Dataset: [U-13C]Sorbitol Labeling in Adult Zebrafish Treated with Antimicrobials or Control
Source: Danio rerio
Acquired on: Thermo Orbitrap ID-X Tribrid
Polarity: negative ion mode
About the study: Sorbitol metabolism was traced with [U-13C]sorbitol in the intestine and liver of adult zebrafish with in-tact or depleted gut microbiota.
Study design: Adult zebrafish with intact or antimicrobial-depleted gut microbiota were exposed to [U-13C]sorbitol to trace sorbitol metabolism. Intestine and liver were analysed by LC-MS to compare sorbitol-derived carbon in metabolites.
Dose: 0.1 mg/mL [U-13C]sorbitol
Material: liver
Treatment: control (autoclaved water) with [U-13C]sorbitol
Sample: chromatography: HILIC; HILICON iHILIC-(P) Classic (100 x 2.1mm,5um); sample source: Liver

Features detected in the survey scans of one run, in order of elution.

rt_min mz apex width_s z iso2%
5.06 134.866 5.1e3 18 - -
5.06 101.025 4.3e3 8 - -
5.06 133.051 3.1e3 11 - -
5.07 120.038 8.3e3 3 - -
5.07 217.005 6.6e3 7 - -
5.07 147.045 3.8e3 10 - -
5.07 156.992 3.6e3 5 - -
5.08 99.009 5.8e3 21 - -
5.10 212.092 3.7e3 5 - -
5.11 141.020 6.7e3 8 - -
5.11 130.084 5.9e3 4 - -
5.11 130.051 3.8e3 10 - -
5.11 113.000 3.7e3 4 - -
5.11 116.072 3.3e3 7 - -
5.12 114.936 9.7e3 7 - -
5.12 212.090 5.6e3 9 - -
5.13 156.998 3.2e3 8 - -
5.14 99.020 3.1e3 20 - -
5.15 283.078 5.8e3 19 - -
5.16 129.020 4.0e3 2 - -
5.17 119.947 5.5e3 19 - -
5.17 151.043 3.4e3 7 - -
5.21 120.038 2.1e4 6 - -
5.21 116.934 4.0e3 18 - -
5.21 88.041 3.8e3 5 - -
5.21 156.998 3.3e3 4 - -
5.22 154.051 8.5e3 7 - -
5.23 216.051 4.4e3 8 - -
5.23 143.991 3.3e3 14 - -
5.24 123.902 6.0e4 14 - -
5.24 284.015 4.9e3 7 - -
5.25 182.989 9.9e4 20 - -
5.25 281.040 3.4e3 7 - -
5.26 217.003 2.6e4 15 1 -
5.26 156.998 3.4e3 3 - -
5.26 151.043 3.1e3 14 - -
5.27 101.061 3.5e3 4 - -
5.28 157.123 2.5e4 29 - -
5.29 147.030 4.2e3 6 - -
5.29 111.020 3.5e3 8 - -
5.30 149.046 7.2e4 6 1 -
5.30 141.020 1.1e4 13 - -
5.30 116.072 7.0e3 17 - -
5.30 152.003 3.3e3 6 - -
5.31 201.025 4.5e3 16 - -
5.32 152.002 5.6e3 7 - -
5.34 121.029 6.1e3 23 - -
5.34 74.025 4.0e3 7 - -
5.35 103.040 7.2e4 5 - -
5.35 116.035 1.8e4 5 - -
5.35 228.995 3.1e3 5 - -
5.36 120.038 1.9e4 4 - -
5.36 127.001 1.4e4 5 - -
5.36 130.090 1.1e4 11 - -
5.36 189.077 7.6e3 6 1 -
5.36 74.025 3.6e3 4 - -
5.36 133.050 3.5e3 6 - -
5.37 99.009 3.6e3 14 - -
5.37 256.044 3.6e3 5 - -
5.39 127.077 6.0e4 5 1 -
5.40 145.014 5.1e4 5 1 -
5.41 191.020 3.6e4 5 1 -
5.41 129.019 1.8e4 6 - -
5.42 116.929 3.4e3 8 - -
5.43 209.969 1.3e4 11 - -
5.43 317.018 9.3e3 7 - -
5.43 113.000 3.3e3 5 - -
5.44 272.972 5.3e3 8 - -
5.44 250.990 4.2e3 8 - -
5.45 136.891 3.9e3 30 - -
5.45 106.981 3.0e3 6 - -
5.46 79.957 1.6e4 8 - -
5.46 254.981 1.5e4 5 1 -
5.46 242.078 8.6e3 10 - -
5.46 145.050 8.1e3 6 - -
5.46 147.030 6.8e3 10 - -
5.46 306.156 4.3e3 10 1 -
5.47 114.936 1.5e4 21 - -
5.47 125.991 4.5e3 8 - -
5.48 150.889 6.1e3 11 - -
5.48 132.923 4.2e3 7 - -
5.50 151.043 4.1e3 8 1 -
5.51 144.030 3.5e3 9 - -
5.52 94.981 7.7e4 14 - -
5.52 226.998 4.4e3 7 - -
5.53 117.019 1.4e4 7 - -
5.53 248.975 5.0e3 8 - -
5.55 78.959 3.2e3 6 - -
5.56 114.936 1.9e4 3 - -
5.57 153.030 4.3e3 12 - -
5.58 150.042 1.0e5 8 1 -
5.58 187.098 3.5e4 5 1 -
5.58 243.009 7.1e3 107 - -
5.60 121.031 4.6e4 8 - -
5.60 112.052 1.3e4 67 - -
5.60 76.970 5.4e3 28 - -
5.60 120.038 2.3e4 13 - -
5.60 138.987 3.1e3 20 - -
5.64 111.020 3.4e3 19 - -
5.64 115.076 3.2e3 30 - -
5.65 121.031 5.2e4 4 1 -
5.65 159.066 4.1e3 33 - -
5.66 102.056 8.1e4 10 1 -
5.66 106.041 3.2e3 35 - -
5.66 173.424 3.1e3 19 - -
5.66 104.021 3.1e3 17 - -
5.68 99.009 4.9e3 17 - -
5.68 105.018 3.6e3 8 - -
5.69 94.981 7.4e4 13 - -
5.69 75.009 2.0e4 12 - -
5.69 151.043 5.3e3 9 - -
5.69 87.009 3.1e3 4 - -
5.70 179.056 1.5e4 10 1 -
5.70 120.035 6.2e3 24 - -
5.71 105.017 6.1e3 17 - -
5.72 146.046 2.5e4 7 1 -
5.72 114.936 2.3e4 16 - -
5.72 151.061 7.8e3 12 - -
5.72 109.041 3.2e3 22 - -
5.73 156.998 4.6e3 51 - -
5.73 160.935 3.2e3 23 - -
5.74 202.120 8.2e4 9 1 -
5.74 151.043 4.5e3 4 - -
5.75 270.101 1.6e4 35 - -
5.75 293.176 1.1e4 122 - -
5.75 119.947 9.4e3 36 - -
5.75 146.025 8.5e3 62 - -
5.75 99.020 7.3e3 43 - -
5.75 78.959 4.7e3 36 - -
5.76 101.061 8.4e3 35 - -
5.76 180.030 6.5e3 110 - -
5.76 88.004 4.7e3 40 - -
5.76 166.054 3.7e3 30 - -
5.77 123.902 7.3e4 43 - -
5.78 96.970 1.8e4 27 - -
5.78 171.041 6.3e3 8 - -
5.78 196.072 4.9e3 8 - -
5.78 256.236 4.3e3 65 - -
5.78 136.863 3.3e3 4 - -
5.79 99.008 4.5e3 7 - -
5.79 135.030 3.2e3 14 - -
5.80 73.030 5.5e4 23 1 -
5.80 164.057 3.2e3 13 - -
5.81 125.900 2.6e4 48 - -
5.81 283.264 1.1e4 119 - -
5.81 87.045 3.7e3 25 - -
5.82 255.233 3.0e4 119 - -
5.82 132.868 1.0e4 25 - -
5.82 147.030 9.9e3 17 - -
5.82 187.072 6.7e3 5 - -
5.82 124.040 4.2e3 22 - -
5.82 121.944 3.0e3 34 - -
5.83 226.996 1.8e4 25 - -
5.83 151.043 5.9e3 24 - -
5.83 134.865 5.1e3 24 - -
5.83 169.098 4.9e3 36 - -
5.84 99.009 5.3e3 3 - -
5.84 123.027 3.6e3 29 - -
5.84 179.046 3.3e3 40 - -
5.86 174.956 1.9e4 26 - -
5.86 136.991 3.2e3 28 - -
5.87 121.039 3.6e3 34 - -
5.88 78.919 6.3e4 2 - -
5.88 121.031 2.1e4 9 1 -
5.88 114.936 1.9e4 3 - -
5.88 156.001 6.5e3 42 - -
5.88 99.009 4.2e3 17 - -
5.88 92.928 4.0e3 12 - -
5.88 76.970 3.6e3 9 - -
5.90 221.066 8.8e3 4 1 -
5.90 116.928 8.6e3 27 - -
5.90 149.047 4.8e3 2 - -
5.90 173.009 4.0e3 29 - -
5.91 94.981 6.3e4 15 - -
5.91 134.895 2.9e4 7 - -
5.91 83.025 1.5e4 76 - -
5.91 125.899 4.7e3 20 - -
5.92 270.946 1.1e4 10 1 99
5.92 165.894 6.2e3 28 - -
5.92 136.891 4.6e3 8 - -
5.93 78.919 1.1e5 10 - -
5.93 102.056 3.8e3 3 - -
5.95 99.020 3.9e3 2 - -
5.96 80.917 1.1e5 2 - -
5.96 150.039 3.6e3 7 - -
5.97 157.123 2.4e4 27 - -
5.97 120.038 2.3e4 11 - -
5.97 163.896 6.6e3 29 - -
5.97 101.061 3.5e3 4 - -
5.98 87.003 4.6e3 52 - -
6.01 253.092 4.2e3 8 - -
6.01 116.035 3.1e3 16 - -
6.02 118.993 9.9e3 72 - -
6.02 114.057 6.6e3 2 - -
6.03 172.958 3.7e3 37 - -
6.04 80.917 1.1e5 13 - -
6.06 146.082 1.5e4 8 - -
6.06 158.061 4.1e3 13 - -
6.06 98.025 3.2e3 51 - -
6.07 128.010 3.9e3 10 - -
6.08 182.049 5.9e3 8 - -
6.08 115.040 5.6e3 35 - -
6.08 143.108 5.2e3 79 - -
6.09 112.999 8.2e3 79 - -
6.11 176.817 4.5e3 43 - -
6.12 101.025 4.8e3 3 - -
6.12 171.066 4.1e3 20 - -
6.14 120.038 2.2e4 14 - -
6.14 196.059 3.1e3 8 - -
6.15 157.037 5.6e4 7 1 -
6.15 182.049 4.0e3 6 - -
6.16 118.993 7.3e3 7 - -
6.16 171.102 3.2e3 28 - -
6.19 114.058 6.3e3 9 - -
6.20 124.991 8.2e3 8 - -
6.21 80.917 1.0e5 4 - -
6.21 121.031 1.6e4 8 - -
6.21 140.919 5.6e3 31 - -
6.21 203.083 3.3e3 4 - -
6.22 123.902 5.6e4 3 - -
6.22 169.849 1.9e4 33 - -
6.22 167.851 1.3e4 34 - -
6.24 116.074 1.6e4 10 - -
6.24 198.074 4.7e3 10 - -
6.24 155.005 3.0e3 13 - -
6.25 78.919 9.9e4 10 - -
6.25 178.815 8.4e3 40 - -
6.25 142.917 7.5e3 34 - -
6.26 157.037 1.2e4 3 - -
6.26 126.031 3.2e3 3 - -
6.26 99.008 3.1e3 14 - -
6.26 101.061 3.1e3 18 - -
6.27 128.035 1.3e4 17 - -
6.29 80.917 1.0e5 6 - -
6.30 282.085 6.3e4 8 1 1
6.32 222.764 3.1e3 26 - -
6.34 171.847 4.5e3 33 - -
6.35 223.070 4.8e3 15 - -
6.36 114.936 2.0e4 31 - -
6.36 302.991 7.4e3 13 - -
6.38 202.079 7.0e3 116 - -
6.40 78.919 7.2e4 7 - -
6.40 300.993 7.7e3 12 1 -
6.41 123.902 6.9e4 5 - -
6.41 134.028 6.8e3 4 - -
6.41 173.423 3.0e3 20 - -
6.42 73.030 2.2e4 4 1 -
6.42 221.072 9.3e3 13 - -
6.42 221.073 6.6e3 10 - -
6.42 180.813 3.8e3 17 - -
6.43 443.141 3.2e3 13 1 -
6.44 221.060 4.3e3 10 - -
6.45 120.038 2.4e4 10 - -
6.45 144.066 8.7e3 10 - -
6.46 284.062 5.2e4 13 1 1
6.46 217.003 4.7e4 65 - -
6.46 222.070 4.5e4 14 1 -
6.46 156.991 1.7e4 95 - -
6.46 306.044 9.4e3 17 - -
6.46 303.069 6.8e3 16 1 -
6.46 127.015 5.2e3 76 - -
6.46 279.025 3.6e3 14 - -
6.46 257.043 3.4e3 14 1 -
6.47 182.989 1.0e5 103 - -
6.47 114.936 2.2e4 8 - -
6.47 99.020 3.0e3 5 - -
6.48 125.900 2.8e4 10 - -
6.49 121.031 8.2e3 4 1 -
6.49 146.046 4.2e3 17 - -
6.50 189.040 6.1e4 14 1 -
6.50 190.043 3.3e3 12 - -
6.51 248.150 1.2e4 11 - -
6.51 147.030 7.3e3 16 - -
6.52 141.020 1.0e4 31 - -
6.53 248.973 7.7e3 124 - -
6.54 157.123 2.4e4 44 - -
6.54 129.056 5.8e3 75 - -
6.54 99.008 3.0e3 13 - -
6.55 121.031 7.2e3 13 1 17
6.55 116.036 4.1e3 8 - -
6.56 147.946 9.2e3 58 - -
6.57 87.009 3.3e3 3 - -
6.58 68.996 3.4e4 46 - -
6.58 114.936 2.0e4 4 - -
6.58 116.035 3.8e3 23 - -
6.59 111.020 4.5e3 45 - -
6.60 125.900 3.2e4 15 - -
6.60 142.020 1.8e4 64 - -
6.60 127.001 3.6e3 36 - -
6.61 82.041 5.2e3 14 - -
6.61 149.944 3.2e3 51 - -
6.62 73.029 3.7e4 11 1 -
6.62 289.177 2.7e4 10 - -
6.63 96.970 7.3e3 8 - -
6.65 166.037 9.1e3 3 - -
6.65 215.140 3.7e3 7 - -
6.65 290.180 3.2e3 10 - -
6.67 99.020 3.4e3 8 - -
6.68 79.957 3.3e3 13 - -
6.69 165.037 1.1e4 9 - -
6.69 250.011 5.6e3 12 - -
6.70 162.982 3.4e4 111 - -
6.70 331.075 4.4e3 6 - -
6.70 173.009 4.3e3 30 - -
6.72 120.038 1.9e4 8 - -
6.72 250.013 3.9e3 5 - -
6.73 146.082 9.5e3 10 - -
6.73 247.037 5.6e3 10 - -
6.73 187.092 4.5e3 9 - -
6.74 138.023 2.6e4 4 1 -
6.74 79.957 4.9e3 7 - -
6.75 220.119 2.0e4 10 - -
6.75 147.030 7.3e3 17 - -
6.75 121.031 6.0e3 21 - -
6.76 105.020 3.3e3 2 - -
6.76 331.129 3.1e3 9 - -
6.76 172.958 3.1e3 17 - -
6.77 181.071 7.2e3 8 - -
6.77 221.060 3.2e3 9 - -
6.77 239.079 3.2e3 7 1 -
6.77 99.009 3.1e3 16 - -
6.77 173.424 3.1e3 8 - -
6.78 138.023 3.0e4 4 1 4
6.79 137.035 3.2e3 10 - -
6.79 116.935 3.1e3 6 - -
6.80 141.021 4.8e3 11 - -
6.81 236.059 3.4e3 10 - -
6.82 125.900 3.3e4 7 - -
6.82 105.019 4.5e3 7 - -
6.82 401.130 3.9e3 8 1 -
6.83 96.970 4.2e3 4 - -
6.83 201.026 3.6e3 5 - -
6.83 102.056 3.4e3 5 - -
6.85 75.009 8.5e3 18 - -
6.85 78.919 5.2e3 4 - -
6.86 221.074 6.7e3 5 - -
6.86 105.019 4.3e3 8 - -
6.87 284.062 1.7e4 6 1 -
6.87 141.020 1.1e4 18 1 -
6.87 306.044 7.6e3 9 - -
6.87 112.988 6.7e3 16 - -
6.87 303.069 6.3e3 11 1 -
6.88 166.037 3.5e3 5 - -
6.89 279.025 3.2e3 10 - -
6.90 141.014 3.8e3 4 - -
6.90 256.067 3.5e3 7 - -
6.90 257.043 3.3e3 9 - -
6.91 125.900 3.4e4 5 - -
6.92 143.071 3.2e3 19 - -
6.93 78.919 1.0e4 10 - -
6.93 75.009 3.8e3 9 - -
6.93 147.947 3.2e3 5 - -
6.94 254.015 2.2e4 13 1 -
6.94 157.123 2.0e4 20 - -
6.95 143.021 3.2e3 62 - -
6.96 236.004 4.1e3 10 - -
6.96 136.863 3.5e3 5 - -
6.98 114.936 2.3e4 16 - -
6.98 142.020 1.5e4 7 - -
6.98 80.917 1.1e4 16 - -
6.98 78.919 1.0e4 7 - -
6.98 116.934 8.8e3 20 - -
7.00 132.038 7.6e3 25 - -
7.00 165.035 3.9e3 6 - -
7.01 127.051 4.1e4 7 - -
7.01 162.982 3.0e4 9 - -
7.01 119.947 2.1e4 8 - -
7.01 87.045 1.3e4 20 - -
7.01 103.004 6.5e3 19 - -
7.01 201.025 5.9e3 60 - -
7.01 121.944 4.3e3 8 - -
7.03 101.024 6.2e4 3 - -
7.03 226.997 4.8e4 8 - -
7.03 260.980 5.0e3 5 - -
7.03 258.982 4.9e3 7 - -
7.04 134.895 8.2e4 8 - -
7.04 136.892 1.5e4 6 - -
7.04 87.003 3.1e3 18 - -
7.05 96.970 2.7e4 8 - -
7.05 132.039 4.4e3 4 - -
7.05 116.935 4.2e3 2 - -
7.05 99.009 3.9e3 14 - -
7.05 113.000 3.8e3 5 - -
7.06 136.863 3.9e3 10 - -
7.06 131.038 3.6e3 22 - -
7.07 243.055 4.5e3 28 - -
7.07 197.809 3.6e3 7 - -
7.08 131.038 4.1e3 16 - -
7.08 215.025 3.8e3 5 - -
7.08 116.973 3.2e3 13 - -
7.08 118.993 3.2e3 4 - -
7.09 215.026 1.2e4 5 - -
7.10 179.052 7.7e3 2 - -
7.10 181.070 4.1e3 8 - -
7.10 157.125 3.4e3 7 - -
7.10 182.067 3.2e3 4 - -
7.11 103.041 6.7e3 5 - -
7.11 162.984 6.4e3 8 - -
7.11 117.020 4.2e3 6 - -
7.12 92.928 6.8e4 6 - -
